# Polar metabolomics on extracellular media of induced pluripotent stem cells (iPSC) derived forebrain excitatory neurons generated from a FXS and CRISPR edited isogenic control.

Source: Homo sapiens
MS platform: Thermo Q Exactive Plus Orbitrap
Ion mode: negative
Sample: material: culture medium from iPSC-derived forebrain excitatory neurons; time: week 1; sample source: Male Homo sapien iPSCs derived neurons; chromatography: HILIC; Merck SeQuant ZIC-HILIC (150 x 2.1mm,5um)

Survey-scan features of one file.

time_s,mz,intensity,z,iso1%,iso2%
301,217.073,1.2e5,-,-,-
301,226.109,1.1e5,-,-,-
301,108.032,1.1e5,-,-,-
301,160.070,1.0e5,-,-,-
301,112.050,9.8e4,-,-,-
301,94.040,9.7e4,-,-,-
301,146.046,8.7e4,-,-,-
301,146.060,8.6e4,-,-,-
301,141.020,8.4e4,-,-,-
301,227.068,8.0e4,-,-,-
301,219.088,8.0e4,-,-,-
301,205.061,7.8e4,-,-,-
301,186.092,7.6e4,-,-,-
301,93.044,7.4e4,-,-,-
301,126.030,7.0e4,-,-,-
301,121.059,7.0e4,-,-,-
301,188.082,6.7e4,-,-,-
301,195.067,6.6e4,-,-,-
301,229.109,6.2e4,-,-,-
301,126.019,6.2e4,-,-,-
301,155.045,5.9e4,-,-,-
301,192.088,5.9e4,-,-,-
301,259.095,5.8e4,-,-,-
301,136.076,5.8e4,-,-,-
301,132.867,5.7e4,-,-,-
301,163.112,5.7e4,-,-,-
301,163.039,5.6e4,-,-,-
301,234.100,5.6e4,-,-,-
301,96.044,5.5e4,-,-,-
301,144.081,5.5e4,-,-,-
301,281.151,5.2e4,-,-,-
301,197.057,5.2e4,-,-,-
301,273.111,4.5e4,-,-,-
301,279.100,4.4e4,-,-,-
301,513.186,3.9e4,-,-,-
301,228.100,3.9e4,-,-,-
301,121.003,3.9e4,-,-,-
301,245.104,3.9e4,-,-,-
301,273.076,3.8e4,-,-,-
301,221.067,3.5e4,-,-,-
301,279.112,3.5e4,-,-,-
303,293.176,2.5e5,-,-,-
303,266.119,1.5e5,-,-,-
303,205.092,5.8e4,-,-,-
303,236.105,4.9e4,-,-,-
303,356.159,4.6e4,-,-,-
303,353.138,2.9e4,-,-,-
303,238.002,5.3e4,-,-,-
304,238.128,2.0e5,-,-,-
304,101.023,8.7e4,-,-,-
304,158.081,5.8e4,-,-,-
304,167.107,4.6e4,-,-,-
304,369.131,4.3e4,-,-,-
304,223.109,3.6e4,-,-,-
304,221.093,3.5e4,-,-,-
304,245.068,3.1e4,-,-,-
305,267.066,9.4e4,1,7,-
305,202.108,8.0e4,-,-,-
305,136.990,6.2e4,-,-,-
305,135.050,5.2e4,-,-,-
305,230.093,3.9e4,-,-,-
305,248.115,3.1e4,-,-,-
305,249.149,3.1e4,-,-,-
306,515.107,5.8e4,1,20,-
307,211.097,6.2e4,-,-,-
307,123.901,3.7e4,-,-,-
307,310.108,3.2e4,-,-,-
307,248.150,3.0e4,-,-,-
308,292.140,2.2e5,1,10,12
308,338.037,2.1e5,1,12,-
308,164.082,1.5e5,-,-,-
308,398.087,1.2e5,-,-,-
308,72.992,5.8e4,-,-,-
308,170.081,5.6e4,-,-,-
308,243.088,5.1e4,-,-,-
308,128.071,4.3e4,-,-,-
308,199.098,4.2e4,-,-,-
308,355.137,3.1e4,-,-,-
310,172.097,6.2e4,-,-,-
310,231.088,5.8e4,-,-,-
310,187.098,5.7e4,-,-,-
310,215.068,5.3e4,-,-,-
310,215.105,4.9e4,-,-,-
310,92.013,4.6e4,-,-,-
310,100.003,4.5e4,-,-,-
310,310.029,4.5e4,-,-,-
310,146.046,4.3e4,-,-,-
310,150.041,4.3e4,-,-,-
310,217.084,4.0e4,-,-,-
310,222.062,4.0e4,-,-,-
310,125.071,3.8e4,-,-,-
310,117.055,3.4e4,-,-,-
310,288.047,3.4e4,-,-,-
311,350.028,6.8e4,-,-,-
311,95.060,6.0e4,-,-,-
311,178.050,4.8e4,-,-,-
311,148.070,4.5e4,-,-,-
311,134.054,4.3e4,-,-,-
311,206.068,4.0e4,-,-,-
313,165.018,5.1e4,-,-,-
